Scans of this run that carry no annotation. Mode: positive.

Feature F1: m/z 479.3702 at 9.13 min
strong (> 25 %)	479.3718	337.1050	179.1074	338.1082
medium (5–25 %)	135.1185	96.0891	465.3759	193.1161	143.9510	465.4772	223.0617	283.1763	183.1811	336.2341	477.1720	349.3057	463.4123	157.8638	233.0909	342.1281	129.0895	315.2667	374.3060	123.0768	189.1614	167.0730	477.2155	477.3532	121.1153	143.8723	374.6753	443.4181	107.0845	115.0183	165.1158	273.2169

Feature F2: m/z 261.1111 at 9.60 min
strong (> 25 %)	261.1101
medium (5–25 %)	117.0547	225.1120	98.1046	90.9758	227.1651	218.1401	76.0354	209.1542	207.1463
weak (≤ 5 %)	225.1537	245.1144	220.9618	184.0970	256.2647	110.8736

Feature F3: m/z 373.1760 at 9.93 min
strong (> 25 %)	371.1539	268.2614	180.8825	367.2704	151.0945	163.1064	313.1768	205.9291	303.0479	149.0598	314.1908	340.2221	238.0974	328.8715	356.3622	346.9724	200.8575	213.1148	305.1382	325.7356	371.2927	371.3999
medium (5–25 %)	273.8215

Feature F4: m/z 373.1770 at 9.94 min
strong (> 25 %)	282.1669	291.2002	344.1532	355.0616	302.8752	227.7591	371.1934	230.1412	231.0770	256.2360	80.9483	304.9822	313.1744	209.0733	371.2662	271.1638	208.0255	213.1195	371.1628	149.0564	274.1870	328.2701	206.8631	337.1458

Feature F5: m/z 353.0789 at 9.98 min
strong (> 25 %)	353.0805	351.2123
medium (5–25 %)	331.2186	189.1201	253.9085	297.2141	180.9946	152.1056	260.9665	149.0683	155.1059	232.1991	319.9849	263.9421	153.1735	176.9023	230.1390	215.9170	247.0910	296.1527	222.9366	343.0141	300.9026	331.9244	124.0864	267.1067	322.9537	231.1371	296.8133	90.9775	304.1834	212.8407	250.9367	333.0553	337.8720	232.7780

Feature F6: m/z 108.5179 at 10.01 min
strong (> 25 %)	87.0031	98.0117	96.0093	77.9962
medium (5–25 %)	100.0158	99.0105	106.0339	98.8721	99.8807	88.9490

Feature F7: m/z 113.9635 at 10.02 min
strong (> 25 %)	113.9635	102.0097	103.0100
medium (5–25 %)	90.9493

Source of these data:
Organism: Homo sapiens
MS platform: maXis
Preparation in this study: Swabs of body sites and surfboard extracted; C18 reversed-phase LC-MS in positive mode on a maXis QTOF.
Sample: material: skin swab: Ear; method: C18 reversed phase, positive mode, maXis
Data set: Surferbiome Ireland
Keywords: surfer, american gut
